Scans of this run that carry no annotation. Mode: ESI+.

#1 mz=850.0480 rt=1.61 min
284.096 7
337.107 5
426.808 8
436.899 7
444.856 9
473.883 5
480.812 7
485.026 7
485.994 5
490.955 8
513.840 6
516.867 10
527.013 7
542.759 8
560.935 5
585.320 11
586.211 7
591.726 6
608.093 4
618.840 4
632.051 6
634.945 7
672.679 4
675.997 7
741.450 6
745.817 7
746.285 6
778.970 7
790.938 4
806.491 5
807.936 6
807.996 100
808.334 5
809.009 26
809.988 4
810.057 6

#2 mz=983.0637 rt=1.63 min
175.035 9
375.058 12
430.991 9
521.969 12
592.016 14
596.415 6
606.765 6
658.825 13
659.819 11
693.018 12
742.793 12
745.136 6
754.832 13
780.792 13
786.724 11
788.729 7
788.795 11
789.997 8
833.167 6
920.379 6
922.007 100
922.312 9
923.030 24
923.592 5
924.019 22
943.978 21
961.577 16

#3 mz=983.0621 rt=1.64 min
219.105 9
251.170 7
454.836 9
460.986 8
486.907 12
552.184 4
554.977 6
596.191 8
613.644 4
646.923 7
652.003 7
655.180 3
660.757 6
661.985 6
673.077 6
687.799 4
711.841 6
718.556 4
741.770 9
780.040 6
804.549 3
828.666 7
866.804 8
893.726 7
921.850 3
922.013 100
923.006 29
923.066 9
924.008 6
959.631 4

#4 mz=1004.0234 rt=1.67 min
235.170 11
279.058 11
342.083 10
436.030 11
450.730 9
474.501 6
586.875 8
588.001 7
599.213 6
668.748 11
674.982 10
681.120 15
684.674 11
706.721 6
707.797 7
714.590 13
715.218 11
743.911 8
765.770 12
765.947 13
776.748 6
796.899 7
814.032 7
818.981 8
819.688 5
841.158 9
868.147 10
868.953 13
880.820 6
888.252 9
922.002 6
938.366 9
944.001 100
944.989 24
968.977 10
1002.324 6

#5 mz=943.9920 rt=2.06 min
394.939 8
476.799 6
491.941 5
577.961 9
596.877 12
612.762 6
619.428 9
670.696 6
689.051 8
692.704 7
705.146 5
731.864 7
797.143 5
814.037 8
828.297 3
902.383 5
903.001 8
930.656 9
943.991 100

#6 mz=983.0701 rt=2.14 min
395.750 4
563.892 8
582.834 7
600.781 5
623.979 6
625.455 5
644.987 11
657.859 8
705.749 7
717.016 7
723.798 7
776.570 6
786.644 6
788.059 7
805.997 5
828.671 5
922.010 100
923.006 22
923.995 6

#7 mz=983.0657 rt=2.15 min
290.960 9
325.090 8
452.777 12
540.989 9
626.068 8
645.780 8
646.194 15
646.747 11
672.937 9
680.792 7
688.805 5
740.698 12
751.086 11
808.005 4
821.771 7
839.049 6
866.686 14
884.240 6
922.009 100
922.188 13
922.235 5
923.017 39
943.983 5

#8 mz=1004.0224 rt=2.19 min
208.963 14
278.029 10
301.942 11
368.845 11
418.042 7
477.976 8
508.099 7
509.166 10
580.738 9
581.986 7
617.782 6
624.854 8
629.824 10
657.934 9
682.134 8
690.697 7
700.888 9
721.804 10
723.016 11
731.967 4
775.843 7
777.964 8
829.213 11
829.853 8
841.466 13
848.608 5
851.088 9
859.522 9
887.059 7
888.810 5
921.981 5
943.986 100
944.165 10
945.009 12
945.089 10
946.005 6

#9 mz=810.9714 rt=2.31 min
170.080 14
188.095 66
189.098 14
200.052 10
204.087 18
205.082 7
207.125 7
218.064 46
236.078 21
278.978 9
387.145 14
405.148 31
406.147 10
407.161 7
421.147 61
421.193 7
422.146 20
423.160 32
433.180 9
434.030 8
527.844 9
536.050 11
549.927 7
561.546 11
572.350 10
601.001 9
608.227 100
609.239 44
622.671 9
626.247 7
636.155 8
641.583 7
645.808 7
647.569 7
652.611 13
709.846 8

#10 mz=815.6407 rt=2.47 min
182.049 6
188.092 46
189.093 7
200.052 5
202.107 29
204.084 20
218.067 25
222.102 9
236.070 8
295.222 6
337.203 8
385.117 9
391.166 8
403.133 9
405.151 9
419.156 8
421.143 28
422.144 12
423.160 14
423.354 6
424.155 7
469.092 8
494.933 6
591.222 7
598.144 6
608.229 100
609.229 18
622.237 7
627.270 7
639.241 6
641.569 7
693.146 6
702.457 5
731.867 8
795.331 6
809.315 8

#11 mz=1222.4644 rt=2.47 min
188.087 11
223.053 12
288.122 9
301.069 8
313.065 9
335.267 10
391.170 10
392.197 14
421.156 8
423.165 18
437.179 9
608.228 100
609.230 43
610.240 14
611.230 9
622.243 22
622.282 17
642.281 8
792.179 18
794.393 8
809.361 9
811.289 17
812.292 16
895.902 12
912.537 12
938.832 9
969.562 14
984.804 9
992.751 9
1001.151 11
1015.617 9
1019.876 9
1028.355 12
1029.368 12
1030.348 9
1030.425 10

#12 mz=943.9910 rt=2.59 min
292.139 9
301.068 27
320.181 5
323.061 10
356.919 9
424.477 13
436.688 10
463.937 18
484.776 5
510.217 10
540.797 5
542.824 9
578.795 6
596.993 14
603.115 10
630.202 8
633.894 5
636.822 7
643.142 6
647.631 4
676.855 5
696.999 9
759.160 11
759.555 5
764.370 7
774.788 5
784.186 7
813.114 7
817.710 7
827.148 9
873.187 7
894.404 6
902.003 4
922.024 6
943.991 100

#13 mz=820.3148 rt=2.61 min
170.077 12
184.096 28
188.093 32
202.107 100
204.118 12
206.105 12
218.070 36
220.118 11
301.068 9
302.078 8
334.108 8
358.130 11
405.147 27
405.185 9
405.993 9
419.163 25
421.146 97
422.148 21
423.149 9
437.177 12
439.151 9
526.138 9
542.438 24
576.292 12
586.216 13
603.980 9
604.218 9
608.225 63
609.249 24
622.245 33
623.248 10
638.415 11
642.284 8
701.051 10
730.989 8
761.987 9

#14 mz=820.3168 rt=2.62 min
184.093 37
186.078 13
202.110 28
204.084 19
218.066 52
219.066 10
277.120 10
301.078 24
373.066 11
391.164 11
405.149 12
406.151 21
419.170 23
421.147 100
423.143 10
423.169 16
429.490 10
437.177 11
439.154 14
475.024 12
568.869 11
572.217 10
574.926 15
579.339 12
601.161 15
608.235 88
609.232 24
622.255 62
623.261 17
624.304 10
636.974 11
638.495 14
673.143 10
681.007 10
757.097 12
762.907 12

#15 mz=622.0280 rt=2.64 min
199.075 5
228.914 7
250.932 7
301.067 23
330.902 5
332.909 6
372.946 10
376.954 8
385.006 6
393.965 12
394.862 5
398.262 5
417.139 6
419.023 9
430.945 7
444.094 9
458.024 11
475.981 6
477.968 5
482.971 6
506.183 5
507.152 6
512.808 7
530.513 10
534.745 5
534.836 10
539.901 5
540.011 14
565.982 10
598.324 5
610.739 6
610.895 6
614.795 7
618.777 6
619.275 11
622.025 100

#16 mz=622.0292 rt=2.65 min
199.100 5
216.100 12
223.000 6
250.799 18
269.145 9
309.089 14
310.891 5
323.048 11
331.172 10
333.948 7
334.993 7
337.013 13
347.965 18
369.877 9
375.136 14
387.963 9
399.077 14
403.960 8
404.877 17
420.146 11
428.974 13
429.906 12
431.048 9
442.774 8
455.985 8
457.175 9
481.818 12
487.179 6
506.183 9
535.302 6
540.006 37
544.137 10
558.043 5
570.229 10
586.239 13
622.033 100

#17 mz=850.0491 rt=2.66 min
301.062 9
305.197 8
314.171 8
349.091 7
482.094 7
544.006 7
564.973 4
568.882 17
570.749 5
574.208 6
577.494 8
585.192 11
588.074 8
595.053 9
606.459 10
608.996 5
616.152 3
628.879 4
636.868 6
646.051 12
649.218 5
662.223 8
670.983 8
675.963 9
686.950 6
701.830 8
734.280 6
754.253 7
808.004 100
808.996 9
809.023 10
811.018 3
811.840 4

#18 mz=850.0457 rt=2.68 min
196.093 6
379.034 11
421.961 3
423.948 4
431.021 9
474.873 5
492.061 8
507.187 5
515.142 7
515.189 8
528.923 7
531.940 9
574.238 8
594.875 5
600.163 7
604.051 5
621.703 7
629.946 5
630.891 5
642.112 11
649.230 5
652.832 4
678.955 5
694.244 9
708.046 10
710.748 5
725.082 4
774.829 7
805.078 6
807.925 9
808.002 100
808.996 32
809.053 8

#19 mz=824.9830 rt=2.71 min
184.096 35
189.101 10
202.106 71
203.111 20
204.084 13
218.070 30
223.113 9
386.732 13
396.898 10
410.858 14
419.162 9
421.145 55
422.150 29
437.168 25
454.915 12
512.989 20
550.135 11
555.080 14
559.108 11
569.231 12
586.237 13
592.060 10
601.964 11
608.231 47
617.115 12
619.018 12
622.245 100
622.836 9
622.884 9
623.250 43
631.625 11
725.829 16
798.678 13
809.336 15
822.031 16
823.001 11

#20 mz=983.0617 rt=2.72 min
211.148 11
277.060 9
281.039 8
421.138 9
427.158 7
435.202 6
442.161 8
445.007 11
447.947 8
475.894 11
547.790 8
552.892 7
586.201 5
664.597 7
664.955 5
699.772 7
701.042 10
704.872 7
714.006 7
719.124 10
739.692 7
769.061 10
789.989 11
809.371 6
834.153 11
836.688 9
862.813 11
907.117 7
922.006 100
923.001 21
924.029 6
927.808 5
932.473 8
946.349 5
950.055 8
980.057 8

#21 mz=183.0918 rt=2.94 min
182.081 31
182.720 5
183.091 100

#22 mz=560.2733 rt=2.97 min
221.126 17
245.113 100
246.079 12
247.047 12
286.934 14
304.003 12
308.933 13
339.070 9
340.079 5
387.075 9
395.006 14
400.081 7
401.888 13
413.211 12
421.038 14
423.513 12
430.984 5
438.879 13
442.203 13
443.109 13
460.525 13
463.218 10
478.133 15
489.233 7
490.231 8
499.097 14
502.099 15
502.162 14
558.233 17

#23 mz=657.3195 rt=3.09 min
214.915 6
244.170 6
280.851 5
318.137 7
348.019 6
378.889 6
379.960 11
403.879 5
413.257 6
429.203 7
435.029 8
446.917 6
452.058 6
459.220 9
475.557 5
477.083 8
496.675 11
510.263 4
513.055 11
516.104 4
520.005 4
524.852 6
527.103 14
544.166 7
556.271 20
557.286 12
558.285 9
595.329 14
599.054 3
609.260 10
613.306 10
615.329 5
621.130 5
622.236 6
654.367 5
657.317 100

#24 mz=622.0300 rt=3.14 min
185.961 8
209.131 8
211.148 5
245.936 7
270.143 9
278.026 11
279.089 11
285.960 5
316.045 6
316.185 7
378.306 13
380.989 7
391.296 9
393.253 6
412.722 12
413.240 14
414.252 8
421.044 8
426.446 10
449.232 6
454.037 8
454.180 14
476.144 5
477.827 9
477.999 9
488.263 6
492.215 6
508.601 7
540.001 11
542.011 6
577.917 6
586.268 6
586.305 8
602.530 8
605.056 6
622.026 100

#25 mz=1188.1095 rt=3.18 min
267.111 100
268.115 18
334.301 14
362.085 6
374.185 13
397.208 7
575.989 12
657.301 6
672.991 12
740.963 8
748.972 10
765.848 11
810.750 6
810.901 7
815.747 8
816.872 6
832.099 8
856.420 14
876.857 6
917.989 8
937.315 5
937.523 5
939.200 5
943.987 87
944.997 46
945.985 15
968.692 11
977.915 11
983.464 10
1009.824 20
1055.560 9
1089.530 5
1153.772 7

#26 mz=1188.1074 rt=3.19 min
267.112 100
325.235 6
557.727 9
577.424 18
604.897 10
612.191 7
614.992 9
644.862 7
665.992 13
679.833 9
701.118 15
722.899 7
760.711 12
773.129 10
776.785 6
809.377 7
831.062 7
834.919 9
853.682 11
856.344 13
865.120 7
899.420 12
905.098 7
924.509 7
943.994 89
944.968 10
945.013 10
945.592 9
965.081 6
967.870 7
986.624 7
1065.661 17
1116.410 8
1158.747 6
1170.237 7
1183.512 12

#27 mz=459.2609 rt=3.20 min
184.157 8
187.141 7
194.146 8
195.115 6
197.126 6
197.151 6
198.128 6
211.142 5
217.141 6
230.109 5
232.192 8
234.128 6
245.128 5
246.124 4
258.111 6
263.138 100
264.146 17
268.986 7
279.032 10
302.040 3
312.194 5
319.095 12
319.137 5
360.192 78
361.196 6
361.221 5
362.174 6
368.949 3
378.691 8
387.241 7
395.964 4
407.078 5
408.937 6
412.751 6
415.167 7
442.059 4

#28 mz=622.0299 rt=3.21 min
188.068 13
211.147 10
216.092 9
292.941 9
294.171 9
299.002 17
308.918 10
309.130 13
310.022 12
310.207 13
312.196 8
316.179 11
319.217 13
331.911 9
336.787 13
340.072 10
360.179 9
370.964 9
393.007 10
395.962 10
413.234 12
413.968 9
417.714 10
424.061 14
455.986 14
490.277 9
497.720 11
500.907 14
511.934 9
520.894 9
527.659 14
534.214 9
540.005 19
558.034 16
579.168 13
622.028 100

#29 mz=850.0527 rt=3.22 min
210.047 9
267.118 8
268.091 11
285.116 6
397.114 9
418.168 6
426.954 8
471.994 7
475.938 15
481.216 9
494.075 6
500.872 9
530.956 6
531.975 7
534.184 6
543.003 9
571.073 8
585.740 5
595.036 7
619.998 11
623.042 9
624.078 8
679.925 7
680.541 6
689.310 7
705.205 11
708.894 7
712.112 9
712.766 8
714.128 9
724.869 9
734.715 7
767.940 6
807.996 100
809.007 9
812.527 6

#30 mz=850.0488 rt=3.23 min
271.166 8
309.240 7
333.146 8
370.035 10
423.046 7
463.895 10
488.167 12
506.855 7
516.780 10
545.508 8
549.093 7
599.779 8
618.697 6
623.053 5
631.030 10
647.998 6
651.062 8
651.582 9
652.954 8
673.575 12
683.941 7
686.925 6
730.220 12
743.074 7
785.357 6
797.156 8
797.404 6
803.406 8
804.636 6
805.997 11
808.002 100
808.998 30
809.051 6
809.992 7
812.316 7
827.126 6

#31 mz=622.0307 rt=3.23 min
187.149 10
209.126 11
213.126 18
267.110 13
302.977 7
339.289 14
343.171 10
350.145 7
379.291 8
390.168 10
393.969 10
399.988 7
411.259 8
412.107 10
413.242 10
414.253 8
415.979 10
429.980 7
430.123 8
430.217 9
455.973 7
477.978 9
478.931 9
504.229 11
510.813 8
539.992 7
540.029 8
540.264 8
541.020 11
557.046 12
558.015 12
572.919 8
585.044 9
586.766 7
609.215 7
622.029 100

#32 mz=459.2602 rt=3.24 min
182.126 4
195.104 3
196.119 4
197.125 5
210.975 4
213.082 4
213.120 4
217.134 4
233.130 4
245.000 3
250.996 3
263.140 100
264.017 3
264.144 23
265.137 3
274.993 6
281.069 3
283.034 5
284.909 3
294.182 3
296.194 3
297.069 5
312.194 4
313.210 4
314.139 4
323.200 4
329.054 3
332.092 4
337.213 3
343.171 4
360.191 96
361.197 16
362.193 4
363.202 4
369.186 3
399.242 3

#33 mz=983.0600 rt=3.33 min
534.857 7
536.187 11
547.218 13
588.906 6
620.592 14
622.950 9
633.328 9
650.140 12
676.984 5
696.868 10
718.838 10
721.010 13
726.233 7
732.924 15
737.166 15
737.501 14
741.836 14
762.957 12
769.142 7
773.780 7
782.772 6
783.767 12
800.478 12
809.271 11
816.160 13
826.607 9
834.046 10
908.284 7
922.011 100
923.018 9
924.009 11
944.014 10
981.484 12

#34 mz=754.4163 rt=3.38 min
227.105 14
317.952 14
338.802 13
363.080 8
372.074 17
396.230 9
403.199 12
413.249 8
447.223 11
454.939 8
456.202 8
495.150 11
497.018 16
497.212 11
498.810 12
499.845 13
514.553 13
516.990 10
520.151 10
526.284 10
544.283 100
545.272 9
553.723 11
561.252 8
567.166 18
594.942 11
595.171 9
596.896 8
601.760 11
605.523 10
609.378 17
624.203 14
685.149 9
700.322 9
711.941 17
735.932 10

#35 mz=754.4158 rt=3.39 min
211.143 12
239.106 5
244.136 5
245.149 7
280.165 5
281.132 5
310.213 8
341.184 5
349.223 9
374.016 10
395.231 11
399.205 5
407.198 5
427.209 8
434.971 5
447.231 9
448.232 10
449.084 7
466.935 6
521.066 7
526.263 8
527.256 5
531.066 5
544.279 100
545.279 23
547.287 8
588.020 6
605.356 6
611.233 6
621.691 6
626.820 8
634.800 5
653.416 5
660.374 5
674.809 5
754.414 15

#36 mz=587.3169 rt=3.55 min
183.145 14
189.088 13
195.110 13
211.144 20
212.107 29
263.078 15
263.140 100
264.136 21
267.119 11
292.130 17
294.957 13
297.127 12
308.157 11
324.094 13
325.220 12
328.972 18
343.127 12
355.994 12
370.805 17
371.198 11
377.187 13
377.918 17
384.079 13
385.062 16
422.248 11
426.892 12
433.899 12
441.105 12
445.228 13
457.235 14
470.821 17
479.265 16
501.243 11
512.666 11
521.362 12
526.989 15

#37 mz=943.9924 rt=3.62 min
176.060 12
400.152 7
447.078 9
455.121 14
456.220 8
462.047 13
507.222 8
516.871 8
523.064 8
535.728 5
552.812 6
564.849 9
575.851 5
582.864 8
606.440 14
606.890 10
643.008 10
644.677 10
662.899 8
665.935 8
697.441 13
714.360 8
720.630 8
741.275 8
746.632 5
754.656 16
755.021 13
755.690 10
778.951 7
779.554 6
784.981 5
789.983 8
792.809 9
854.089 10
941.021 7
943.991 100

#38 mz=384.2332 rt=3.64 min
178.127 7
179.993 4
183.149 29
188.865 5
205.130 100
221.107 8
233.187 5
283.279 5
330.996 8
339.216 6
342.239 6
343.140 3
344.311 5
367.134 8
368.225 3
369.126 6
382.182 7

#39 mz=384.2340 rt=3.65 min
178.123 10
183.148 39
184.151 12
188.026 4
205.131 100
207.152 3
226.967 4
235.086 6
239.983 4
240.055 5
242.952 5
244.012 4
244.781 3
257.131 6
285.991 4
300.886 4
303.932 4
305.018 3
321.917 3
322.108 4
323.092 3
329.008 6
342.212 3
367.229 4
367.257 4

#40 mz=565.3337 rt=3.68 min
195.073 9
212.136 32
213.138 10
221.150 9
226.121 10
229.154 28
238.908 11
240.136 19
244.175 14
244.793 15
245.102 12
263.111 12
263.147 14
286.923 10
287.131 9
306.024 11
317.020 12
324.158 15
326.207 100
327.202 22
330.952 12
339.217 9
339.910 16
349.214 16
354.005 24
369.002 12
414.205 10
431.046 12
441.481 11
456.032 16
456.906 12
484.705 16
507.772 9
516.280 14
529.232 9
565.337 11

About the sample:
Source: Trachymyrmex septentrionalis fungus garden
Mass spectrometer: maXis
Study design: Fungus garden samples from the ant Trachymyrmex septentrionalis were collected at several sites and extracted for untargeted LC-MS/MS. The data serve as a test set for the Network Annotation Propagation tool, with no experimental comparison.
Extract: dichloromethane/methanol
Method: C18 reversed phase, ESI, maXis Q-TOF
Material: fungus garden
Title: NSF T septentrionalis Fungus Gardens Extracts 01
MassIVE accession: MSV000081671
